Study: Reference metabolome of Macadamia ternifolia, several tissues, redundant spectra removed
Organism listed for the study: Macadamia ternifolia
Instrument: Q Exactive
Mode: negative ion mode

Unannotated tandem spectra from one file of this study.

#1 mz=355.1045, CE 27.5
59.013(14.40%)
61.987(3.00%)
71.013(4.40%)
72.992(2.20%)
73.029(2.30%)
83.013(3.30%)
87.008(4.50%)
115.003(6.10%)
134.037(2.90%)
174.017(49.10%)
175.023(5.20%)
179.071(3.20%)
193.051(6.20%)
209.083(2.20%)
237.077(2.80%)
265.072(7.10%)
295.082(8.50%)
355.104(100.00%)

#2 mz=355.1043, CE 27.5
59.013(6.60%)
71.013(3.90%)
89.023(3.20%)
101.024(2.00%)
113.024(1.70%)
132.021(9.60%)
134.037(9.80%)
149.060(3.70%)
160.016(56.01%)
161.020(3.40%)
175.040(100.00%)
176.043(6.00%)
191.071(2.40%)
193.050(28.30%)
217.051(6.20%)
235.061(3.20%)
295.083(2.00%)
355.104(8.60%)

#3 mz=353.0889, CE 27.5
67.018(5.90%)
71.013(4.60%)
85.028(9.40%)
93.034(28.20%)
111.044(6.00%)
134.037(4.40%)
135.045(78.52%)
137.024(5.90%)
155.034(5.80%)
161.024(5.20%)
173.045(100.00%)
174.048(5.10%)
179.035(67.38%)
180.038(4.40%)
191.056(67.38%)
205.051(5.80%)
233.045(5.80%)
353.089(20.00%)

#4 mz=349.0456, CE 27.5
71.013(6.30%)
79.956(100.00%)
80.964(52.98%)
94.980(12.50%)
96.959(6.20%)
122.975(12.60%)
138.970(5.70%)
152.986(8.50%)
164.986(6.80%)
206.997(6.00%)
225.008(36.21%)
241.003(9.60%)
243.019(7.30%)
271.013(7.20%)
285.029(6.50%)
301.024(13.60%)
315.040(27.59%)
349.045(14.79%)

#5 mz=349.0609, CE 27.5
59.013(1.90%)
71.013(3.00%)
79.956(3.00%)
80.964(2.10%)
85.028(1.30%)
95.951(1.30%)
96.959(88.48%)
101.023(1.80%)
122.975(1.70%)
138.970(1.20%)
150.970(2.00%)
180.981(1.30%)
241.003(4.00%)
349.061(100.00%)

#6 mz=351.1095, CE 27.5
57.033(6.80%)
72.992(4.20%)
73.028(3.00%)
81.070(1.30%)
99.081(19.40%)
101.060(2.10%)
113.060(7.70%)
115.076(100.00%)
116.079(3.80%)
119.049(65.82%)
120.053(2.90%)
129.055(9.60%)
143.071(23.71%)
159.066(6.20%)
163.040(64.40%)
164.043(3.20%)
205.072(46.61%)
206.075(2.40%)

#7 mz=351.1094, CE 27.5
57.033(6.50%)
59.013(1.70%)
72.992(4.70%)
73.029(2.60%)
99.081(20.20%)
101.060(1.90%)
113.060(7.10%)
115.076(100.00%)
116.079(3.10%)
119.049(66.50%)
120.053(3.20%)
129.055(8.70%)
143.071(20.61%)
159.066(6.10%)
163.040(61.08%)
164.043(2.90%)
205.072(42.90%)
206.076(1.80%)

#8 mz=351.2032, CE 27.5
59.013(100.00%)
60.016(1.10%)
101.024(1.10%)
209.119(1.10%)
291.181(2.00%)

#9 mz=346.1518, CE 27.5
58.005(1.30%)
59.013(100.00%)
71.013(22.60%)
72.992(1.80%)
85.029(3.50%)
87.008(1.60%)
89.023(29.20%)
95.013(1.60%)
101.023(11.00%)
113.024(8.50%)
119.034(9.00%)
131.035(1.30%)
143.035(1.30%)
149.045(1.20%)
161.046(2.00%)
173.045(1.40%)
179.056(4.20%)
191.056(1.20%)

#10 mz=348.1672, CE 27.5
59.013(100.00%)
71.013(30.10%)
73.028(7.30%)
83.013(2.70%)
85.028(12.00%)
89.024(4.60%)
95.013(2.50%)
96.959(2.80%)
99.008(3.10%)
101.024(16.39%)
113.024(14.90%)
119.034(1.90%)
143.034(2.30%)
159.030(3.80%)
161.045(66.21%)
162.048(2.10%)
188.056(10.80%)
288.145(1.70%)

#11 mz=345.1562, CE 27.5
55.018(4.20%)
59.013(69.48%)
71.013(57.18%)
73.028(10.30%)
83.013(8.00%)
85.028(19.10%)
89.023(33.40%)
95.013(4.70%)
101.023(40.21%)
112.040(7.00%)
113.024(20.90%)
119.034(20.30%)
121.101(6.10%)
124.040(5.40%)
161.045(5.60%)
166.051(13.50%)
184.061(10.50%)
345.156(100.00%)

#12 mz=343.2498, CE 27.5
59.013(4.00%)
99.081(9.50%)
115.076(8.50%)
129.091(11.40%)
141.092(11.20%)
151.112(12.90%)
171.102(34.40%)
185.118(3.40%)
193.123(17.00%)
211.134(3.50%)
213.113(4.90%)
225.150(20.20%)
227.129(7.90%)
229.145(3.40%)
243.161(6.40%)
307.194(4.60%)
325.203(4.20%)
343.250(100.00%)

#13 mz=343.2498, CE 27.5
59.013(1.80%)
69.033(1.50%)
83.049(1.60%)
97.065(0.90%)
99.081(9.10%)
125.097(1.70%)
137.096(0.90%)
171.102(8.50%)
193.123(17.60%)
194.126(0.90%)
209.118(0.90%)
211.134(2.90%)
225.150(23.90%)
226.153(1.70%)
243.160(8.40%)
289.182(1.40%)
293.214(1.80%)
343.250(100.00%)

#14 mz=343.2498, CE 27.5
59.013(1.50%)
113.096(1.00%)
121.102(8.40%)
125.097(1.10%)
127.112(2.40%)
137.024(1.70%)
137.096(2.30%)
139.112(0.80%)
165.091(0.70%)
171.102(64.11%)
172.105(2.80%)
293.214(0.80%)
325.204(2.30%)
343.250(100.00%)

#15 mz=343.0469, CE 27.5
59.013(3.70%)
61.987(3.00%)
78.958(11.10%)
137.024(16.50%)
153.034(4.10%)
169.029(4.50%)
179.035(3.80%)
181.029(4.20%)
187.039(5.10%)
197.025(9.40%)
199.040(4.90%)
209.025(8.30%)
225.020(5.90%)
253.015(100.00%)
254.018(7.80%)
269.010(16.10%)
312.029(3.80%)
343.047(75.20%)

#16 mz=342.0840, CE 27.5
59.013(6.60%)
71.013(5.60%)
89.023(2.80%)
90.034(4.10%)
109.029(15.80%)
118.029(3.30%)
123.008(3.00%)
124.016(6.30%)
125.024(5.30%)
134.024(14.20%)
153.019(8.00%)
161.011(2.40%)
162.019(100.00%)
163.022(5.80%)
164.035(2.50%)
179.022(12.50%)
180.030(11.50%)
342.083(8.20%)

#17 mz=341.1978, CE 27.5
59.013(91.02%)
71.013(100.00%)
85.028(10.00%)
89.023(53.52%)
97.029(11.10%)
97.065(14.00%)
101.024(22.71%)
109.065(60.50%)
113.023(17.10%)
119.034(19.20%)
135.081(7.90%)
163.112(25.20%)
171.102(8.40%)
179.056(23.50%)
181.123(11.10%)
199.098(9.30%)
207.103(60.21%)
225.113(12.81%)

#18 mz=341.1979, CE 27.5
59.013(29.20%)
71.013(22.20%)
89.023(24.00%)
99.081(11.40%)
101.024(9.70%)
109.065(3.80%)
113.024(7.70%)
119.034(6.90%)
145.086(60.89%)
151.112(14.40%)
161.045(3.20%)
169.123(91.60%)
170.126(4.30%)
179.056(9.90%)
207.102(4.00%)
213.113(100.00%)
214.117(6.30%)
341.196(15.30%)

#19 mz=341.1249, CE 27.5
59.013(7.50%)
71.013(5.60%)
89.023(5.90%)
101.023(3.20%)
109.029(1.20%)
113.024(1.80%)
119.034(2.00%)
123.044(1.20%)
135.044(1.90%)
163.040(1.60%)
164.047(100.00%)
165.051(4.80%)
177.019(1.30%)
179.036(1.90%)
179.071(82.81%)
180.075(5.50%)
189.019(3.50%)
190.027(1.20%)

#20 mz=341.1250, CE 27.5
57.033(30.30%)
59.013(4.80%)
71.013(3.80%)
89.023(3.90%)
93.034(1.20%)
101.023(1.90%)
109.029(3.30%)
113.024(1.40%)
119.034(1.40%)
121.029(26.71%)
122.032(1.00%)
179.071(100.00%)
180.074(5.20%)
341.123(2.30%)

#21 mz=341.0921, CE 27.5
59.013(17.10%)
71.013(12.50%)
72.992(1.40%)
78.958(1.60%)
79.956(2.60%)
80.964(2.20%)
85.028(2.50%)
87.008(1.30%)
89.023(12.40%)
95.951(1.70%)
96.959(80.18%)
101.024(5.90%)
113.024(5.00%)
119.034(3.70%)
150.970(1.60%)
179.056(5.00%)
241.003(3.00%)
341.091(100.00%)

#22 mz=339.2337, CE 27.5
163.112(100.00%)
164.116(5.80%)
339.234(45.09%)

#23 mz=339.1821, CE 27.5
59.013(1.00%)
72.992(3.90%)
97.065(4.10%)
125.060(18.51%)
143.071(73.68%)
144.074(2.60%)
151.112(14.29%)
169.123(100.00%)
170.126(6.30%)
213.113(90.28%)
214.117(6.60%)
339.182(15.80%)

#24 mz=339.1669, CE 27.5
59.013(100.00%)
71.013(13.40%)
73.028(5.30%)
85.029(6.10%)
87.008(1.50%)
89.023(1.40%)
93.034(1.50%)
95.013(1.30%)
99.008(2.30%)
101.024(15.10%)
113.024(5.10%)
159.030(2.30%)
161.045(12.70%)
173.045(2.60%)
177.019(2.60%)
193.061(2.40%)
279.146(30.81%)
280.150(2.20%)

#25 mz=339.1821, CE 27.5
59.013(7.60%)
72.992(3.50%)
97.065(6.70%)
101.024(1.10%)
125.060(29.10%)
143.071(100.00%)
144.075(3.30%)
151.112(18.51%)
169.123(92.29%)
170.126(6.50%)
183.012(1.30%)
195.103(1.30%)
209.119(1.20%)
213.113(74.12%)
214.117(5.10%)
295.230(1.20%)
307.192(1.70%)
339.181(10.50%)

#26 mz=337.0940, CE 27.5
59.013(3.80%)
67.018(5.30%)
71.013(3.30%)
81.034(1.70%)
83.049(1.70%)
85.028(6.30%)
87.008(6.70%)
93.034(29.49%)
111.044(5.10%)
119.049(15.50%)
128.034(2.10%)
145.029(1.60%)
155.035(2.40%)
163.040(13.90%)
173.045(39.50%)
191.056(100.00%)
192.059(4.40%)
337.094(5.80%)

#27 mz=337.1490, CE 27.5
56.979(7.40%)
59.013(12.50%)
111.027(1.90%)
123.998(3.50%)
125.097(4.70%)
133.065(2.70%)
139.022(2.70%)
167.054(7.00%)
185.118(3.20%)
207.102(3.10%)
225.113(2.20%)
229.090(11.10%)
259.170(2.30%)
264.082(2.10%)
285.151(2.80%)
303.161(4.20%)
319.138(13.00%)
337.149(100.00%)

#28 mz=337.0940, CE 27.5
59.013(3.90%)
71.013(1.80%)
85.029(4.50%)
93.034(4.30%)
99.008(1.80%)
111.044(2.70%)
113.024(3.10%)
113.995(7.30%)
115.003(2.60%)
119.050(47.00%)
120.053(2.20%)
155.035(2.70%)
163.040(100.00%)
164.043(5.20%)
173.045(6.40%)
174.017(7.90%)
191.056(12.81%)
277.057(8.50%)

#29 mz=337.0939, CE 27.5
59.013(1.80%)
70.055(1.40%)
85.028(1.90%)
93.034(2.20%)
111.044(1.30%)
119.049(44.31%)
120.053(1.60%)
155.034(2.00%)
163.040(100.00%)
164.043(5.10%)
173.045(4.40%)
191.056(24.50%)
192.059(1.10%)
337.094(6.60%)

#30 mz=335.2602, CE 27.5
81.034(2.70%)
122.037(1.40%)
265.255(0.80%)
293.250(3.10%)
333.244(2.40%)
335.260(100.00%)

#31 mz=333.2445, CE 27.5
59.013(0.80%)
81.034(2.20%)
122.037(1.70%)
135.045(1.00%)
149.060(0.70%)
235.207(0.50%)
289.218(0.70%)
291.233(1.70%)
331.229(2.70%)
333.244(100.00%)

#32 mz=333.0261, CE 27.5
57.033(6.30%)
65.002(8.30%)
83.013(9.20%)
107.013(8.40%)
109.029(7.20%)
125.024(22.20%)
131.049(5.80%)
135.044(10.60%)
137.024(7.20%)
151.003(12.90%)
159.044(7.90%)
175.039(6.10%)
215.035(8.80%)
227.036(6.00%)
243.030(7.60%)
289.036(100.00%)
290.040(9.30%)
333.027(10.20%)

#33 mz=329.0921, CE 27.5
59.013(22.71%)
71.013(3.60%)
73.029(1.00%)
74.990(1.10%)
79.956(2.00%)
80.964(1.80%)
83.013(1.20%)
85.028(1.30%)
96.959(70.61%)
101.023(2.90%)
109.029(1.30%)
135.983(1.30%)
138.970(1.50%)
167.035(8.80%)
180.981(1.20%)
241.002(2.80%)
269.105(1.00%)
329.092(100.00%)

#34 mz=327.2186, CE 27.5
57.033(21.70%)
59.013(21.70%)
83.013(20.70%)
83.049(30.30%)
97.065(31.40%)
125.096(58.01%)
139.112(48.90%)
163.112(19.30%)
165.128(45.09%)
167.107(61.62%)
171.103(16.50%)
181.123(26.61%)
185.118(14.50%)
191.107(19.60%)
209.118(100.00%)
247.208(30.59%)
291.198(71.58%)
327.219(37.60%)

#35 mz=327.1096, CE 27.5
58.005(1.60%)
59.013(32.59%)
71.013(21.00%)
72.992(3.80%)
83.013(1.60%)
85.029(4.80%)
89.023(16.80%)
95.013(3.00%)
96.959(1.70%)
101.023(11.00%)
113.024(6.60%)
119.034(8.10%)
119.049(4.20%)
147.045(100.00%)
148.048(3.80%)
165.055(16.10%)
182.021(1.80%)
327.109(79.59%)

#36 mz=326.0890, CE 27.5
59.013(5.80%)
71.013(4.10%)
76.018(1.40%)
87.008(2.40%)
89.023(2.60%)
101.024(1.80%)
113.024(1.60%)
118.029(20.30%)
121.029(3.90%)
137.024(2.30%)
139.039(2.50%)
146.024(100.00%)
147.028(5.10%)
148.040(5.40%)
163.026(3.00%)
164.035(3.30%)
206.046(1.70%)
326.089(3.60%)

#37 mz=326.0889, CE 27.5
59.013(1.90%)
76.018(4.60%)
118.029(29.20%)
119.013(1.40%)
119.033(1.50%)
146.024(100.00%)
147.028(4.00%)

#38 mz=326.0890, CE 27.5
59.013(5.80%)
71.013(3.80%)
76.018(2.20%)
87.008(3.80%)
101.023(1.90%)
118.029(26.10%)
118.885(1.90%)
121.029(4.30%)
137.023(2.40%)
139.040(3.70%)
146.024(100.00%)
147.028(6.20%)
148.040(4.10%)
161.023(2.10%)
163.026(1.90%)
164.035(2.60%)
264.186(1.80%)
326.087(4.20%)

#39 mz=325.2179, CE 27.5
59.013(9.10%)
78.958(1.10%)
149.097(84.72%)
150.100(2.60%)
163.112(100.00%)
164.116(5.70%)
183.012(15.00%)
184.016(1.60%)
193.073(1.20%)
197.027(2.00%)
209.119(1.60%)
229.126(1.30%)
307.191(2.80%)
325.218(95.80%)

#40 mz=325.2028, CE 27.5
57.033(27.49%)
59.013(37.70%)
69.033(18.60%)
83.013(29.10%)
83.049(19.30%)
97.065(37.30%)
123.044(30.40%)
125.096(87.11%)
137.096(35.40%)
163.112(38.79%)
167.107(48.19%)
185.118(36.30%)
207.103(32.91%)
209.118(100.00%)
225.113(20.00%)
245.191(21.50%)
289.181(22.80%)
307.192(24.50%)

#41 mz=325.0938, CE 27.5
59.013(37.40%)
71.013(19.20%)
89.023(11.60%)
101.023(7.00%)
117.034(16.50%)
119.049(95.90%)
133.065(16.50%)
145.029(90.82%)
161.060(32.69%)
162.020(8.50%)
163.040(100.00%)
164.044(5.60%)
177.055(11.50%)
187.040(6.00%)
190.027(7.10%)
205.051(42.09%)
235.062(50.00%)
265.072(68.41%)

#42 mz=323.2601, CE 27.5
57.033(0.80%)
59.013(14.79%)
71.013(1.50%)
101.023(1.00%)
113.096(2.00%)
161.045(1.20%)
171.102(1.10%)
199.134(1.20%)
207.175(0.90%)
209.119(1.40%)
223.171(16.70%)
224.174(0.80%)
263.115(0.80%)
291.196(1.00%)
305.176(1.70%)
305.249(21.59%)
306.251(1.60%)
323.260(100.00%)

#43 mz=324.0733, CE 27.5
59.013(21.80%)
71.013(12.60%)
85.029(15.70%)
95.013(5.80%)
101.024(8.80%)
109.029(53.61%)
113.024(34.20%)
123.008(4.50%)
125.024(4.40%)
135.008(18.90%)
153.019(86.72%)
161.011(6.00%)
162.019(100.00%)
163.040(5.40%)
174.019(13.10%)
177.019(5.40%)
186.019(7.70%)
297.062(68.80%)

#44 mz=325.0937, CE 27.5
59.013(42.90%)
71.013(18.01%)
89.023(11.40%)
101.024(7.10%)
117.034(16.60%)
119.049(87.11%)
133.065(14.20%)
145.029(100.00%)
161.060(40.50%)
162.019(14.50%)
163.023(10.40%)
163.040(72.71%)
177.056(9.80%)
195.048(8.50%)
205.051(48.90%)
235.062(33.50%)
265.072(84.08%)
266.076(7.30%)

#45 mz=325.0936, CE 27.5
59.013(38.79%)
71.013(20.70%)
89.023(11.90%)
101.024(8.10%)
113.024(6.10%)
117.034(19.30%)
119.049(82.42%)
133.065(15.60%)
145.029(100.00%)
161.060(45.00%)
163.040(85.60%)
177.055(11.00%)
187.040(6.50%)
195.048(7.20%)
205.051(49.00%)
235.061(37.11%)
265.072(87.50%)
266.075(6.00%)

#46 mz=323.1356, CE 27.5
59.013(100.00%)
71.013(14.60%)
72.992(2.00%)
73.028(4.10%)
83.013(2.10%)
85.028(5.80%)
89.023(7.40%)
95.013(1.40%)
99.008(2.10%)
101.024(12.20%)
113.024(7.30%)
119.034(3.20%)
159.029(2.10%)
161.045(14.40%)
179.056(1.20%)
263.114(28.71%)
264.118(2.50%)
323.135(7.80%)

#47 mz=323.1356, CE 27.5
55.018(2.30%)
59.013(100.00%)
71.013(46.41%)
72.992(2.60%)
83.013(2.60%)
85.029(8.90%)
87.008(3.30%)
89.023(41.70%)
95.013(3.40%)
101.024(28.10%)
113.023(16.39%)
119.034(17.00%)
131.035(2.40%)
143.035(2.30%)
161.045(4.10%)
179.056(2.30%)
263.113(4.70%)
323.135(96.00%)

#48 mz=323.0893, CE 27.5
59.013(37.79%)
61.987(100.00%)
71.013(6.00%)
107.049(8.60%)
109.065(5.60%)
123.008(5.90%)
135.081(5.30%)
152.011(20.00%)
153.019(6.30%)
153.091(6.50%)
197.118(6.20%)
207.103(6.80%)
209.118(56.69%)
225.114(5.80%)
260.093(67.48%)
261.096(6.80%)
287.166(8.40%)
305.176(58.30%)

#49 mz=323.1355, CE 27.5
58.005(2.90%)
59.013(73.39%)
71.013(40.89%)
72.992(4.40%)
78.958(2.80%)
83.013(2.60%)
85.028(7.10%)
87.008(1.90%)
89.023(42.09%)
95.013(2.90%)
101.024(29.71%)
113.024(17.20%)
119.034(22.00%)
143.034(1.70%)
161.045(3.40%)
179.056(2.30%)
263.114(2.50%)
323.136(100.00%)

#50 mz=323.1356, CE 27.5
59.013(100.00%)
71.013(7.20%)
73.029(1.30%)
85.029(2.30%)
87.008(1.20%)
89.024(3.90%)
101.024(5.10%)
101.060(1.30%)
113.024(4.10%)
119.034(2.60%)
161.045(4.90%)
263.114(4.60%)
323.135(5.10%)

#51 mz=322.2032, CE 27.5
58.029(2.30%)
59.013(1.90%)
109.065(1.20%)
128.107(7.30%)
130.087(100.00%)
131.090(2.50%)
165.128(1.70%)
181.123(1.20%)
209.118(4.70%)
305.177(3.20%)
322.203(33.91%)

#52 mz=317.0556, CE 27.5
71.013(5.60%)
78.985(3.70%)
79.956(5.50%)
80.964(50.59%)
85.028(2.50%)
87.008(1.60%)
94.980(10.50%)
101.024(1.70%)
106.980(2.50%)
122.975(2.40%)
125.024(1.70%)
134.975(4.50%)
148.991(4.50%)
152.986(4.80%)
164.986(8.90%)
206.997(1.70%)
225.008(12.20%)
317.055(100.00%)

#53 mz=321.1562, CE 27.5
59.013(100.00%)
70.936(1.20%)
70.939(1.10%)
71.013(3.50%)
89.023(4.40%)
96.959(1.50%)
101.023(1.80%)
113.023(1.40%)
119.034(1.70%)
171.066(1.40%)

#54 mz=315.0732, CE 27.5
59.013(2.00%)
71.013(3.30%)
85.029(1.70%)
95.013(1.70%)
101.024(1.30%)
108.021(66.50%)
109.029(28.39%)
113.024(1.70%)
121.029(1.00%)
151.040(1.90%)
152.011(57.71%)
153.019(39.99%)
154.022(1.40%)
163.039(1.10%)
165.019(2.10%)
195.030(5.80%)
255.051(2.00%)
315.073(100.00%)

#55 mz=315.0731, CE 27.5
59.013(12.60%)
71.013(5.80%)
89.023(2.40%)
108.020(2.60%)
109.029(34.20%)
111.008(3.30%)
123.045(2.10%)
124.016(3.00%)
151.040(2.40%)
152.011(19.80%)
153.019(50.98%)
167.035(2.10%)
195.030(77.00%)
196.034(3.70%)
225.042(3.30%)
255.051(100.00%)
256.055(6.00%)
315.074(2.90%)

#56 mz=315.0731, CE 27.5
59.013(10.00%)
71.013(7.10%)
85.028(3.60%)
89.023(4.60%)
101.024(2.70%)
108.021(3.00%)
109.029(36.11%)
113.024(9.30%)
152.011(8.00%)
153.019(100.00%)
154.022(3.40%)
165.019(2.90%)
167.035(3.00%)
177.019(2.60%)
195.030(41.70%)
225.041(2.70%)
255.052(20.30%)
315.073(52.29%)

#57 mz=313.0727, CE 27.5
121.029(100.00%)
122.032(3.70%)
180.058(1.00%)
181.066(4.50%)
225.056(7.00%)
313.073(18.80%)

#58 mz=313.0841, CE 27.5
59.013(1.60%)
120.008(4.90%)
124.016(1.50%)
133.016(2.20%)
134.024(13.90%)
149.011(1.70%)
163.027(35.89%)
164.034(2.50%)
178.051(100.00%)
179.054(4.10%)
228.029(2.30%)
255.054(1.50%)
256.026(3.40%)
259.062(2.30%)
271.050(4.40%)
286.073(83.11%)
287.076(4.80%)
313.084(26.71%)

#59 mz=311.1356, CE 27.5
59.013(100.00%)
60.016(1.40%)
71.013(9.30%)
73.028(3.30%)
85.029(3.10%)
89.024(2.50%)
99.008(1.50%)
101.023(8.70%)
113.024(2.60%)
149.060(1.00%)
161.045(7.50%)
251.114(23.00%)
252.118(1.90%)
252.813(1.00%)

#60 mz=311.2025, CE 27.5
59.013(2.40%)
133.065(2.40%)
149.097(100.00%)
150.100(4.70%)
183.012(3.70%)
311.201(60.69%)

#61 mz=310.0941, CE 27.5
59.013(3.70%)
70.088(1.90%)
121.029(26.49%)
122.032(1.30%)
148.040(100.00%)
149.043(3.70%)
310.094(6.10%)

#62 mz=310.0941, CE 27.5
59.013(88.48%)
71.013(41.31%)
71.098(8.50%)
71.102(5.10%)
85.029(7.90%)
87.008(5.90%)
89.023(54.88%)
101.023(20.10%)
113.024(18.99%)
119.034(22.50%)
121.029(27.81%)
143.034(6.40%)
146.024(9.60%)
148.040(100.00%)
160.040(9.70%)
179.056(12.30%)
251.111(5.20%)
310.093(6.80%)

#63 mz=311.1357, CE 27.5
59.013(100.00%)
71.013(8.60%)
73.029(1.90%)
85.028(3.70%)
89.024(1.30%)
97.032(1.00%)
101.024(7.10%)
113.024(4.50%)
149.061(1.60%)
161.045(8.50%)
243.847(1.10%)
251.114(26.29%)
293.213(1.00%)

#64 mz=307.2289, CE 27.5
59.013(1.10%)
71.013(0.50%)
96.959(0.90%)
209.119(0.50%)
289.181(0.90%)
307.229(100.00%)

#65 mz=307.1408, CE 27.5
55.018(1.00%)
59.013(34.30%)
71.013(17.50%)
72.992(1.30%)
85.029(3.30%)
87.008(1.60%)
89.023(16.30%)
99.081(15.10%)
101.024(11.90%)
113.024(5.70%)
119.034(5.60%)
127.076(4.80%)
129.092(1.30%)
141.091(2.00%)
145.086(62.79%)
146.090(2.70%)
187.097(1.40%)
307.141(100.00%)

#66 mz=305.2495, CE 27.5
83.990(1.80%)
130.129(2.20%)
134.863(1.70%)
305.250(100.00%)

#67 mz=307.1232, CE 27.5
74.990(5.10%)
91.021(2.50%)
93.000(2.10%)
149.009(2.60%)
159.084(6.20%)
161.064(1.60%)
206.997(1.70%)
209.013(2.30%)
223.029(48.51%)
224.029(3.40%)
241.039(1.10%)
245.192(2.90%)
289.076(1.60%)
289.182(3.90%)
291.092(100.00%)
292.093(11.90%)
307.123(4.90%)

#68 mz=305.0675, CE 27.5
57.033(5.80%)
83.013(3.10%)
97.028(3.20%)
109.029(11.50%)
123.008(4.00%)
125.024(72.61%)
137.024(24.10%)
139.040(18.60%)
161.024(3.60%)
164.011(4.50%)
165.019(17.20%)
167.035(18.10%)
177.055(3.00%)
179.035(20.70%)
219.066(16.60%)
221.046(9.20%)
261.077(9.80%)
305.067(100.00%)

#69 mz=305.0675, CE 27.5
57.033(8.10%)
95.049(4.30%)
97.028(5.30%)
109.029(17.70%)
123.008(4.90%)
124.016(6.20%)
125.024(100.00%)
137.024(28.59%)
139.040(20.90%)
164.011(6.10%)
165.019(21.30%)
167.035(22.71%)
177.055(5.60%)
179.035(20.10%)
219.066(15.10%)
221.046(7.60%)
261.078(6.20%)
305.067(76.71%)

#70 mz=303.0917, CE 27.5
59.013(1.40%)
79.956(14.70%)
80.964(1.70%)
96.959(100.00%)
303.091(93.02%)

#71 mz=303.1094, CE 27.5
59.013(63.18%)
71.013(32.10%)
72.992(49.29%)
75.008(20.10%)
89.023(54.49%)
97.065(23.80%)
111.081(16.20%)
117.019(31.40%)
135.030(19.40%)
139.076(16.50%)
142.998(100.00%)
149.060(21.00%)
153.055(20.90%)
167.071(33.50%)
173.009(23.00%)
174.017(26.39%)
181.087(16.70%)
225.077(38.60%)

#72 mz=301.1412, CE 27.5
61.987(100.00%)

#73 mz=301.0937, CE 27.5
71.013(5.10%)
85.028(2.80%)
95.013(5.10%)
101.024(2.80%)
113.023(3.40%)
121.029(2.90%)
123.008(100.00%)
124.017(5.70%)
137.024(3.60%)
138.032(74.41%)
139.003(3.40%)
139.040(18.90%)
149.024(2.90%)
161.045(4.90%)
166.026(2.90%)
181.051(7.20%)
193.050(2.80%)
301.093(5.60%)

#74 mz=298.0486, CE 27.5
107.013(1.60%)
117.034(4.40%)
145.029(3.70%)
151.003(1.50%)
155.050(1.90%)
159.045(2.00%)
171.045(1.10%)
182.037(1.40%)
183.045(11.10%)
185.024(1.60%)
211.040(5.50%)
227.035(4.60%)
255.030(64.40%)
256.034(4.30%)
279.197(1.00%)
283.026(100.00%)
284.029(6.80%)
298.049(61.38%)
